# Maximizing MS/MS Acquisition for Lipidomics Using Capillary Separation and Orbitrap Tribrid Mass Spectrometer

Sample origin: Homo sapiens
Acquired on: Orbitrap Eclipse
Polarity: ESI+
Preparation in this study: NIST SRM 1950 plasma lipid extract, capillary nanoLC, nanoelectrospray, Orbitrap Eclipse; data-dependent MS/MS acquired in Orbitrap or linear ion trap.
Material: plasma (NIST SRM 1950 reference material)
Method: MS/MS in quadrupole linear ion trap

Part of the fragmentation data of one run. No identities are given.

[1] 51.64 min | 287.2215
m/z	Height
54.9100	0.19
57.0170	0.20
69.0210	0.62
81.0660	0.25
83.0041	0.22
95.0370	0.21
99.0400	1.00
109.1410	0.22
111.0810	0.64
121.1220	0.15
133.1150	0.13
148.9400	0.18
159.0590	0.14
269.1071	0.14

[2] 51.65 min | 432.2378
m/z	Height
74.0950	0.34
88.0690	0.34
91.0850	0.32
99.1051	0.31
111.0820	0.23
129.0811	0.20
135.1120	1.00
167.0091	0.23
176.9460	0.25
281.2880	0.19
361.3560	0.26
361.8580	0.57
362.2440	0.42
414.3600	0.18

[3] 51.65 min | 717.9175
m/z	Height
88.0760	1.00
184.0871	0.29
401.7540	0.22
426.8460	0.21
444.7220	0.29
487.9891	0.22
497.9590	0.26
500.7960	0.26
514.7600	0.37
525.9100	0.24
529.8571	0.20
567.8531	0.29
609.9321	0.19
615.2010	0.21

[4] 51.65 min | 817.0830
m/z	Height
102.1210	0.10
184.0081	1.00
184.8820	0.09
356.0300	0.10
467.7500	0.11
494.9910	0.14
509.8080	0.39
524.7291	0.29
526.8630	0.09
540.6330	0.11
551.8351	0.55
556.6230	0.17
581.2810	0.09
583.8890	0.14

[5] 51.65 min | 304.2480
m/z	Height
54.9500	0.06
57.0080	0.05
68.9650	0.40
70.9400	0.04
88.0360	0.05
99.0910	0.16
111.1001	1.00
113.0490	0.20
142.0521	0.06
143.1490	0.05
199.1761	0.07
215.1820	0.09
268.2740	0.04

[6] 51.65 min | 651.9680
m/z	Height
382.6960	0.09
384.0390	0.17
399.7591	0.09
425.8290	0.55
440.9890	0.09
467.8971	0.47
482.8240	0.24
509.8231	0.71
510.2300	0.15
525.0361	0.55
552.0031	1.00
552.6301	0.09
583.7620	0.16
584.1550	0.34

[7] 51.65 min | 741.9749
m/z	Height
184.1250	0.12
382.8620	0.17
410.9871	0.23
425.6680	0.15
467.9320	0.13
494.7990	0.23
495.1280	0.18
509.9040	1.00
523.9840	0.26
536.8410	0.42
537.3441	0.24
559.9490	0.15
618.7950	0.43
741.9641	0.61

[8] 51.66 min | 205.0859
m/z	Height
56.9541	0.22
114.9050	0.44
118.9560	0.18
122.1090	0.24
123.1240	0.19
124.0481	0.37
132.8221	0.48
148.9830	0.36
150.0350	1.00
159.0201	0.19
160.0910	0.26
164.0431	0.28
177.9100	0.72
188.1660	0.31

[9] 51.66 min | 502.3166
m/z	Height
74.0800	0.11
88.0820	1.00
102.0511	0.14
308.3040	0.06
359.0320	0.04
502.3111	0.23

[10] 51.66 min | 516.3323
m/z	Height
57.0170	0.05
71.0470	0.06
88.0830	1.00
89.0480	0.25
119.1280	0.12
127.1360	0.06
310.7560	0.04
327.2460	0.21
355.2081	0.20
383.1190	0.05
422.0710	0.07
430.1801	0.04
456.1031	0.07
462.2090	0.07

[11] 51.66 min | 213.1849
m/z	Height
54.9430	0.26
57.0310	0.56
69.0420	1.00
72.9690	0.16
83.0640	0.33
95.1281	0.18
97.0281	0.29
99.0471	0.58
121.0390	0.26
126.0290	0.29
138.9931	0.17
141.0621	0.35
157.0950	0.40
194.9980	0.20

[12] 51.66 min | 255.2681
m/z	Height
54.9690	0.28
56.9870	1.00
68.9420	0.30
70.9930	0.23
83.0471	0.40
84.9970	0.22
94.9920	0.22
97.0160	0.33
109.1360	0.19
114.0120	0.19
135.1661	0.19
142.0481	0.28
195.1641	0.29
213.1150	0.22

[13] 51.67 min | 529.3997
m/z	Height
102.0500	1.00
103.0650	0.21
104.0950	0.16
184.0860	0.20

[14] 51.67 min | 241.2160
m/z	Height
55.0580	0.42
57.0410	0.94
69.0651	0.69
80.9851	0.32
83.0620	0.83
97.0840	0.56
102.0470	1.00
104.9800	0.41
111.0550	0.44
114.0141	0.32
123.0950	0.32
135.1421	0.37
185.2280	0.38
223.2360	0.51

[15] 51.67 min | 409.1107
m/z	Height
56.9700	0.14
74.0351	0.11
88.1231	0.16
89.1130	0.12
95.0461	0.24
101.0790	0.20
183.2101	0.18
229.0720	1.00
259.1860	0.11
270.9901	0.89
280.1270	0.15
349.1510	0.14
352.9980	0.23
356.8670	0.18

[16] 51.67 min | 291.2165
m/z	Height
56.9490	0.50
58.9490	0.15
71.0910	0.11
82.8660	0.10
105.0731	0.16
109.1231	0.09
121.0090	1.00
132.8331	0.09
137.0981	0.11
149.1170	0.09
175.0551	0.14
196.9440	0.42
212.9991	0.12
273.1371	0.14

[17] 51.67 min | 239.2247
m/z	Height
56.9100	0.26
72.9100	0.46
81.0280	0.12
83.0670	0.10
89.0531	0.34
91.0390	0.80
95.0740	0.24
102.0270	0.90
105.0631	0.39
109.0770	0.17
123.0830	0.12
163.0100	0.14
165.1080	0.13
221.0410	1.00

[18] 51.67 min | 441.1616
m/z	Height
98.9730	1.00
159.0321	0.05
352.1241	0.31
356.4331	0.09
356.8550	0.09
370.8600	0.06

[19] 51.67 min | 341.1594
m/z	Height
54.9630	0.20
56.9470	0.16
71.0770	0.11
73.0110	0.73
83.1080	0.04
85.0340	0.05
91.0510	0.80
95.0620	0.09
99.0571	1.00
109.0840	0.05
299.1110	0.04
324.9740	0.27

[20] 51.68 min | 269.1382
m/z	Height
54.9150	0.29
56.0290	0.12
56.9960	0.46
57.9340	0.08
68.9811	0.08
70.9910	0.29
80.9360	0.08
84.1001	0.08
88.0401	0.13
99.0720	1.00
100.0451	0.69
157.9180	0.11
171.0230	0.08
253.1430	0.08

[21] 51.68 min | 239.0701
m/z	Height
57.0280	0.33
69.0580	0.09
71.0631	0.10
73.0710	0.40
81.0330	0.11
88.9680	0.34
91.0411	0.63
95.0281	0.09
102.0980	1.00
105.1001	0.39
109.0360	0.12
123.0680	0.12
133.0890	0.11
221.0350	0.84

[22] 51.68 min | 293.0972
m/z	Height
56.9420	0.10
58.9380	0.16
97.0511	0.06
101.0130	1.00
111.0790	0.06
123.1190	0.94
147.0741	0.08
148.9890	0.25
196.9680	0.14
219.1081	0.06
233.1270	0.08
247.1740	0.05
251.1201	0.06
275.2511	0.09

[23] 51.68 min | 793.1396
m/z	Height
73.9470	0.22
183.8430	0.21
380.2900	0.25
396.3450	0.39
437.2220	0.24
449.0730	0.24
480.1190	0.33
547.4730	0.26
549.8830	1.00
569.2311	0.24
699.1120	0.27
715.0280	0.25
739.0760	0.22
776.4760	0.54

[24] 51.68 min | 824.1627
m/z	Height
88.0480	0.33
102.1060	0.25
183.8970	0.33
227.1240	0.20
322.9701	0.19
421.3970	0.27
442.5361	0.22
469.0391	0.26
510.1301	0.26
510.8170	0.19
525.9950	0.20
552.2751	0.25
552.8871	1.00
584.9940	0.43

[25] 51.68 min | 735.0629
m/z	Height
88.1220	0.94
382.6851	1.00
397.7130	0.44
424.7640	0.63
425.1470	0.50
481.7101	0.49
509.8020	0.42
511.8891	0.49
523.9530	0.84
538.0291	0.54
550.8560	0.99
551.1660	0.78
583.0440	0.90
699.4500	0.46

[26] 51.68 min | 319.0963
m/z	Height
56.9780	0.15
74.9221	0.13
94.9571	0.10
98.9561	0.88
112.9910	0.17
113.9860	0.11
120.9690	1.00
135.1091	0.10
149.0090	0.15
224.9250	0.30
225.2320	0.27
240.9440	0.11
301.0960	0.27
309.1030	0.21

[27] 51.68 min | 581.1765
m/z	Height
197.0111	0.20
198.0331	0.14
353.6951	0.50
381.7380	1.00
411.1530	0.21
412.1260	0.72
423.8100	0.38
437.9310	0.12
438.7440	0.20
465.8190	0.46
466.1940	0.14
507.8200	0.22
539.6871	0.10
549.9150	0.29

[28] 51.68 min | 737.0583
m/z	Height
88.0691	0.19
102.0580	1.00
103.0950	0.12
427.9150	0.13
468.7180	0.05
469.7851	0.11
511.8500	0.15
526.8810	0.13
538.8470	0.07
540.9380	0.05
553.8530	0.16
554.3360	0.06
585.9190	0.08
696.0060	0.05

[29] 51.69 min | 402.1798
m/z	Height
70.8801	0.49
149.0141	1.00
167.0700	0.28
223.9990	0.42
225.0751	0.41
226.9870	0.31
228.0190	0.75
239.0661	0.32
241.9360	0.29
242.2730	0.35
298.0851	0.60
300.0891	0.59
302.0661	0.30
363.0110	0.43

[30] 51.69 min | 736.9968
m/z	Height
74.0860	0.19
88.1160	0.21
102.1150	1.00
384.8951	0.24
399.8000	0.15
400.7671	0.13
426.9160	0.12
468.8071	0.28
484.0770	0.15
510.9810	0.45
525.8010	0.27
552.9760	0.94
584.7100	0.09
585.0210	0.22

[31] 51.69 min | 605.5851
m/z	Height
81.0561	0.28
85.0750	0.29
108.8700	0.24
111.1520	0.16
264.3210	0.18
265.2271	0.30
266.0230	0.26
299.2910	0.34
345.9800	0.23
346.2810	0.57
347.3560	1.00
425.6750	0.21
431.7470	0.20
571.5940	0.97

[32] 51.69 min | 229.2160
m/z	Height
54.8991	0.18
69.0161	0.31
83.0151	0.19
88.0841	0.14
95.0980	0.11
96.9951	0.08
100.0731	1.00
105.0770	0.14
107.9891	0.13
111.1011	0.07
114.0820	0.19
115.0841	0.09
150.9690	0.09
183.0391	0.07

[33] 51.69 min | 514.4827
m/z	Height
88.0591	1.00
89.1261	0.28

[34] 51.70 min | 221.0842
m/z	Height
73.0881	0.20
75.0580	0.08
91.0321	0.27
93.0431	0.12
149.0370	1.00
177.0000	0.06

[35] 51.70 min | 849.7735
m/z	Height
81.1090	0.14
102.0020	0.14
109.0530	0.16
426.8881	0.11
549.5560	0.47
550.4401	0.47
552.5361	0.30
575.4250	0.25
576.4750	1.00
577.1330	0.10
577.6810	0.12
578.4950	0.43
603.4650	0.13
604.7060	0.12

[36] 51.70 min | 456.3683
m/z	Height
60.0490	0.06
74.0640	0.09
88.0661	0.10
102.1141	1.00
123.0851	0.04
231.1170	0.13
232.1030	0.06
386.8060	0.06
414.2931	0.05
437.8730	0.04

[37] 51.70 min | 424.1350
m/z	Height
57.0190	0.17
68.9481	0.07
88.0951	0.14
88.9980	0.18
98.9921	1.00
102.0370	0.10
133.1480	0.05
177.0660	0.05
197.2421	0.06
239.1670	0.11
353.6920	0.55
355.9380	0.05
382.0391	0.16
406.2151	0.06

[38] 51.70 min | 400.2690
m/z	Height
54.9261	0.13
56.9060	0.32
88.0770	1.00
101.0001	0.21
111.0050	0.16
129.0961	0.11
165.0591	0.08
199.0690	0.18
221.0790	0.11
248.9790	0.22
249.3010	0.12
267.2361	0.29
277.1290	0.19
300.1240	0.07

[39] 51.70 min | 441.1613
m/z	Height
59.0370	0.20
88.0880	1.00
98.9810	0.39
100.1031	0.22
117.0520	0.06
353.0861	0.04
356.1470	0.04
357.6520	0.16
357.9921	0.12
371.2750	0.04
371.7260	0.29
372.2140	0.07
386.1691	0.06
399.7050	0.18

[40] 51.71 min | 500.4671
m/z	Height
74.0070	1.00
75.0510	0.33
88.0571	0.08
102.1410	0.30
133.1030	0.05
202.2200	0.05
265.3170	0.05
333.1150	0.05
381.4660	0.09
385.9571	0.06
412.8760	0.07
465.0430	0.07
469.2530	0.07
484.5260	0.05

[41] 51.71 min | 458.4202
m/z	Height
73.9590	0.35
109.0051	0.19
123.1510	0.09
127.0800	1.00
135.0321	0.13
139.0600	0.13
153.0180	0.18
185.0300	0.17
194.2121	0.09
203.1090	0.29
308.2461	0.38
352.3880	0.10
402.9210	0.14
440.6740	0.09

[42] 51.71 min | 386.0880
m/z	Height
72.9721	0.22
74.0300	0.15
91.0010	0.15
148.9870	0.21
166.9400	0.17
221.1100	0.22
222.0280	0.42
225.0030	0.75
226.0500	0.95
227.0850	0.16
239.0980	0.32
240.0410	0.43
300.0471	0.28
357.7010	1.00

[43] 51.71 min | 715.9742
m/z	Height
385.7440	0.81
400.8210	0.51
426.7050	0.52
427.9861	0.30
441.9771	0.36
469.9230	0.52
494.6970	0.34
510.9400	0.35
511.8621	1.00
522.8170	0.44
543.8890	0.40
565.9200	0.31
580.0471	0.47
606.9490	0.64

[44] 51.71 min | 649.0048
m/z	Height
356.8940	0.93
371.8640	0.27
398.8740	0.56
438.7330	0.57
439.8551	0.32
440.6790	1.00
455.8091	0.35
464.4420	0.28
464.9700	0.83
482.8871	0.50
507.0251	0.56
521.9550	0.44
549.0151	0.96
589.0820	0.38

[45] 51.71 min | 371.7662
m/z	Height
72.9620	0.07
91.0421	0.09
285.1060	0.04
286.0010	0.12
356.0700	0.08
357.7610	1.00

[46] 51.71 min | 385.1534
m/z	Height
73.0181	0.18
148.9871	0.23
167.0240	0.25
221.0750	0.25
223.0350	0.23
225.0090	0.69
226.1541	0.36
227.0311	1.00
239.0600	0.21
241.0191	0.27
297.1261	0.22
298.1080	0.18
300.9180	0.29
358.8060	0.24

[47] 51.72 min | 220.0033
m/z	Height
76.9921	0.13
77.9420	0.18
94.9530	0.95
96.0860	1.00
105.0920	0.12
140.9660	0.32
141.9080	0.32
150.1981	0.17
158.9940	0.17
159.8671	0.23
164.0570	0.14
174.0880	0.15
176.9790	0.15
177.9070	0.75

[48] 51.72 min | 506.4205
m/z	Height
73.9710	0.06
88.0691	1.00
102.0970	0.11

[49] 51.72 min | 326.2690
m/z	Height
56.9731	0.10
58.9650	0.25
70.9791	0.06
88.1210	0.11
117.1580	0.05
120.9980	0.08
183.0171	0.05
241.9641	1.00

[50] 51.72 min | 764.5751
m/z	Height
102.0730	0.30
184.0320	1.00
264.2870	0.09
625.6890	0.05

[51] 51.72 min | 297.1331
m/z	Height
54.9311	0.41
57.0310	0.20
68.9550	0.09
73.0730	0.24
81.0171	0.22
82.9311	0.10
90.9860	0.22
97.0301	0.09
224.9700	0.39
226.0600	0.21
227.0741	1.00
229.0461	0.15
280.9850	0.15
283.0870	0.15

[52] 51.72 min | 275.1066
m/z	Height
56.9550	0.21
69.0490	0.15
105.0041	1.00
109.1130	0.20
121.0480	0.19
123.0700	0.20
133.0380	0.19
144.8550	0.10
149.0220	0.10
151.1030	0.15
175.1101	0.22
197.0380	0.62
229.2730	0.12
257.2030	0.44

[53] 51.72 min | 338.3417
m/z	Height
56.9610	1.00
83.9940	0.27
97.0650	0.24
100.0010	0.23
165.0481	0.27
182.1901	0.27
193.1451	0.21
210.1080	0.45
213.1500	0.42
221.1830	0.24
227.1720	0.45
249.0641	0.57
267.1670	0.35
323.2430	0.21

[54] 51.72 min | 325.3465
m/z	Height
57.0401	1.00
58.9300	0.21
69.0270	0.43
70.9890	0.30
81.0561	0.20
83.0230	0.25
101.0700	0.19
111.1160	0.17
123.0130	0.26
139.0580	0.27
219.1071	0.20
221.2101	0.17
265.1660	0.21
306.9850	0.20

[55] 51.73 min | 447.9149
m/z	Height
91.0020	0.32
92.1170	0.17
98.9780	1.00
148.8981	0.25
150.9230	0.23
169.0160	0.15
208.9951	0.64
318.9500	0.30
320.8990	0.41
353.6641	0.20
359.7250	0.17
360.0871	0.18
361.0461	0.52
362.0920	0.98

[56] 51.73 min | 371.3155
m/z	Height
73.0041	0.67
75.0300	0.10
91.0340	0.61
93.0400	0.20
111.0060	0.11
129.0330	0.16
146.9890	0.08
284.9250	0.23
285.9880	0.16
287.0240	1.00
301.2050	0.11
355.3190	0.20
357.0960	0.51
359.7231	0.15

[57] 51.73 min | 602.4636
m/z	Height
88.0070	0.12
94.9500	0.12
102.1090	1.00
121.1311	0.07
266.2121	0.10
384.7910	0.17
399.6880	0.10
412.2711	0.12
413.0471	0.11
454.8370	0.17
496.7320	0.09
511.8721	0.13
538.9690	0.08
602.4611	0.75

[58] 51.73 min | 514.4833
m/z	Height
88.1220	1.00
89.0770	0.48
119.0740	0.09
327.2220	0.13
355.2780	0.10
357.7180	0.06
359.1410	0.11
369.2490	0.08
372.8100	0.13
373.2400	0.08
385.7430	0.07
386.7300	0.13
387.1530	0.08
422.1940	0.06

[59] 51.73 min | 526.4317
m/z	Height
85.0731	0.12
88.0770	0.13
89.0400	0.35
100.0610	1.00
102.1021	0.34
133.0580	0.48
183.1770	0.13
201.9110	0.10
327.2500	0.65
453.2110	0.10
466.3660	0.11
484.5930	0.22
508.5981	0.18
509.4371	0.15

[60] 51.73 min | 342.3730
m/z	Height
54.9570	0.08
56.9861	0.22
71.1050	0.12
73.0510	0.22
74.1021	0.08
81.0370	0.07
85.0860	0.07
91.0531	0.09
95.0370	0.10
99.0120	1.00
100.0320	0.47
109.0640	0.07
270.1831	0.07
285.0310	0.06

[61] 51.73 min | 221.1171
m/z	Height
73.0500	1.00
73.9761	0.52
75.0711	0.05
87.0580	0.05
90.9860	0.86
91.9591	0.52
161.9380	0.06
165.9861	0.11
180.0290	0.09
204.1221	0.07

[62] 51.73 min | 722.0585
m/z	Height
88.0511	1.00
88.9381	0.13
431.1060	0.18
438.4680	0.12
471.8521	0.13
473.7120	0.16
498.6671	0.16
502.0380	0.15
515.8121	0.16
526.9460	0.14
568.9310	0.14
583.6071	0.17
589.4110	0.13
597.4370	0.16

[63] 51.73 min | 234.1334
m/z	Height
54.9200	0.15
71.0010	0.06
88.9401	0.11
99.1091	0.05
100.9741	0.12
111.0620	0.56
129.0670	0.10
147.1100	0.16
150.0670	0.08
155.0330	0.70
173.0760	0.89
198.8100	0.07
216.0760	0.06
217.0800	1.00

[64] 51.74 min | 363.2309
m/z	Height
56.9851	0.17
102.0900	1.00
148.9601	0.47
251.0070	0.06

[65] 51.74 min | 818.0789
m/z	Height
183.9851	1.00
353.0870	0.26
356.7400	0.30
426.8351	0.98
442.7590	0.41
508.7081	0.26
509.7471	0.47
510.9200	0.66
525.7141	0.33
526.0170	0.27
552.8391	0.27
553.1520	0.55
725.7370	0.46
800.5081	0.28

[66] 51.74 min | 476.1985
m/z	Height
88.1240	1.00
142.0620	0.87
149.8641	0.48
150.9411	0.44
223.0431	0.37
226.9750	0.43
239.0330	0.45
240.0700	0.56
241.9730	0.43
283.1190	0.33
297.0540	0.49
301.1021	0.35
302.0250	0.42
372.1120	0.91

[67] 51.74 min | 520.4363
m/z	Height
72.9061	0.13
84.0020	0.09
85.0771	0.11
88.0271	0.86
120.9380	0.10
148.9641	0.10
166.9210	0.12
183.9710	1.00
221.8200	0.13
264.1851	0.37
300.0001	0.27
337.0710	0.14
383.2300	0.13
443.2650	0.09

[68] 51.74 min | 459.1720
m/z	Height
102.0921	0.33
149.0480	0.85
150.0241	0.31
159.0000	0.41
167.0940	0.43
221.0150	0.31
222.0830	0.43
224.9661	0.70
226.0531	1.00
239.1040	0.85
240.0740	0.60
296.1171	0.36
298.9200	0.38
300.0550	0.58

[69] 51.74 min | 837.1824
m/z	Height
102.1330	1.00
183.9790	0.40
265.2310	0.24
398.7250	0.13
399.2361	0.10
467.9401	0.18
509.8121	0.27
524.0140	0.09
537.9741	0.09
551.8411	0.32
552.2261	0.15
553.8340	0.15
563.2870	0.10
569.5701	0.14

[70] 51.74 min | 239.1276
m/z	Height
56.9151	0.35
58.9860	0.13
73.0520	0.39
80.9890	0.12
88.9820	0.21
91.0070	0.62
97.0950	0.10
104.9940	0.32
109.1020	0.11
110.9910	0.09
123.0330	0.17
133.0680	0.12
161.1040	0.13
221.1380	1.00

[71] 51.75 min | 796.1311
m/z	Height
102.0310	1.00
103.1150	0.15
184.0380	0.08
289.3430	0.05
377.0160	0.04
441.8281	0.05
471.7060	0.07
533.7960	0.05
554.8930	0.04
556.0740	0.10
587.0131	0.04
614.6580	0.05
778.9310	0.07
791.9030	0.08

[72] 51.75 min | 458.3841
m/z	Height
81.0940	0.13
88.0741	0.96
96.9940	0.16
109.0851	0.22
127.0590	1.00
145.0360	0.18
180.9371	0.32
199.2181	0.36
203.0320	0.47
308.3660	0.40
315.3330	0.11
356.8850	0.12
358.7861	0.17
440.3100	0.11

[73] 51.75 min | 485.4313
m/z	Height
59.0350	1.00
88.0920	0.30
89.0561	0.16
100.9800	0.20
134.8251	0.13
202.1141	0.25
219.1330	0.16
312.6710	0.15
356.6760	0.33
357.9880	0.20
373.8340	0.34
384.8400	0.12
401.3990	0.20
401.7380	0.41

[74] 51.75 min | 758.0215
m/z	Height
149.1050	0.21
166.9760	0.17
184.0421	1.00
221.0851	0.13
225.0211	0.14
239.0720	0.21
299.0230	0.92
354.9330	0.14
359.0351	0.56
384.8091	0.13
415.0240	0.32
429.0800	0.27
510.8820	0.20
553.0190	0.14

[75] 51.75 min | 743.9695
m/z	Height
384.7520	0.15
412.7320	0.54
426.7350	0.13
427.9341	0.16
454.5520	0.27
454.9391	0.29
469.6951	0.21
496.8781	0.45
511.8841	0.80
525.8901	0.30
538.8870	1.00
578.9030	0.23
620.4771	0.15
620.9641	0.71

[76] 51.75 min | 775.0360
m/z	Height
183.9710	0.14
315.3550	1.00
355.7200	0.15
383.7770	0.13
425.8300	0.24
467.7480	0.25
494.8310	0.10
509.8080	0.54
513.9031	0.33
541.7530	0.16
577.8301	0.20
590.9850	0.14
604.9781	0.17
714.8361	0.21

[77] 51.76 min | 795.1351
m/z	Height
102.1040	1.00
103.1260	0.06
184.1141	0.15
524.9560	0.06
551.8831	0.13
552.2111	0.06
583.9041	0.07

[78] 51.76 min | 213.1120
m/z	Height
54.9090	0.56
56.9650	0.74
69.0000	1.00
80.9870	0.33
83.0200	0.30
88.0380	0.25
95.0670	0.23
98.9650	0.68
109.1080	0.19
126.0791	0.31
141.1150	0.63
153.1310	0.32
156.9700	0.27
185.0301	0.26

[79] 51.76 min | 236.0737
m/z	Height
56.9580	0.88
57.9890	0.36
59.0771	0.16
80.9550	0.11
95.0150	0.60
102.1060	0.46
121.9201	0.14
135.0551	0.11
141.0060	0.59
179.1401	0.28
180.0640	0.81
193.9680	0.14
218.1360	0.13
219.0690	1.00

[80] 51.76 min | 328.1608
m/z	Height
57.0370	0.04
73.0240	0.06
98.9730	0.22
102.0891	0.11
154.0710	0.06
221.0540	0.89
225.0741	0.28
238.3020	0.05
239.0660	1.00

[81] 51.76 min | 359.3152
m/z	Height
98.9901	1.00
100.0210	0.45
269.1780	0.06
270.1170	0.20

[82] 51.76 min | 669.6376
m/z	Height
88.1000	0.27
111.1380	0.23
147.0900	0.44
148.1140	0.23
201.0380	0.28
233.2050	0.30
282.1960	0.26
369.2240	1.00
370.2180	0.68
371.0870	0.27
376.4411	0.26
419.9051	0.24
635.5571	0.36
651.6050	0.29

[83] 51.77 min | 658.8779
m/z	Height
408.7460	0.63
409.2020	0.25
423.7600	0.37
450.9001	0.44
465.7030	0.29
466.0890	0.28
484.2310	0.24
492.7030	0.55
493.0670	0.50
507.8420	0.70
521.8531	0.37
534.6830	0.53
535.0380	1.00
617.0200	0.79

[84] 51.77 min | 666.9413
m/z	Height
135.0990	0.11
147.0400	0.13
160.9971	0.14
175.0540	0.05
189.1081	0.04
215.1390	0.04
287.2900	0.06
369.3481	1.00
458.9400	0.05
500.7770	0.09
514.9431	0.04
515.7610	0.08
542.9291	0.10

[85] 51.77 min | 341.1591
m/z	Height
54.9130	0.09
56.9661	0.34
70.9990	0.13
73.0940	1.00
74.0951	0.38
85.1140	0.12
88.0360	0.09
91.0741	0.64
92.0131	0.35
99.1070	0.39
100.0681	0.23
102.0490	0.07
111.0400	0.14
326.0121	0.47

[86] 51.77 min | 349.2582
m/z	Height
56.9060	0.24
80.9070	0.08
88.0021	1.00
95.0350	0.18
147.1030	0.91
149.0250	0.37
162.9360	0.21
213.0350	0.13
229.0860	0.32
261.1181	0.09
271.0530	0.13
289.1450	0.13
314.0660	0.08
314.3660	0.08

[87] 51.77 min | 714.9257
m/z	Height
355.7131	0.20
383.7830	0.73
398.6811	0.23
424.9160	0.20
425.9750	0.27
440.9280	0.32
467.8370	0.58
482.8250	0.23
509.9840	1.00
513.8740	0.24
541.8890	0.24
578.0250	0.51
591.0240	0.37
604.9950	0.57

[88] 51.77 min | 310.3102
m/z	Height
55.0630	0.08
56.9560	0.24
59.9680	0.13
69.0480	0.19
82.9820	0.12
85.1100	0.10
95.0510	0.07
97.1171	0.24
101.0120	1.00
114.0751	0.09
123.1180	0.10
124.0561	0.12
264.9641	0.10
292.0070	0.11

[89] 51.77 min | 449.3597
m/z	Height
57.0080	0.35
73.0250	0.52
74.0020	0.87
85.1061	0.35
88.0440	1.00
202.1820	0.40
284.8770	0.51
296.9261	0.35
314.3461	0.33
317.2220	0.34
325.1430	0.31
355.0760	0.57
357.9380	0.32
405.7400	0.39

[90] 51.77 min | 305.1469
m/z	Height
56.9861	0.56
69.9730	0.46
81.0591	0.48
95.1310	0.87
111.0430	0.97
112.0270	0.50
121.0461	0.61
134.9990	0.59
137.0520	0.50
162.9970	0.48
164.0320	1.00
219.0271	0.50
259.1170	0.64
287.0160	0.60

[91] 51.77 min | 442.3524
m/z	Height
58.9500	0.20
88.1231	1.00
98.8860	0.14
99.9320	0.10
102.1320	0.18
117.0260	0.07
123.0510	0.06
353.1181	0.06
356.8920	0.06
372.9560	0.04
400.6870	0.05
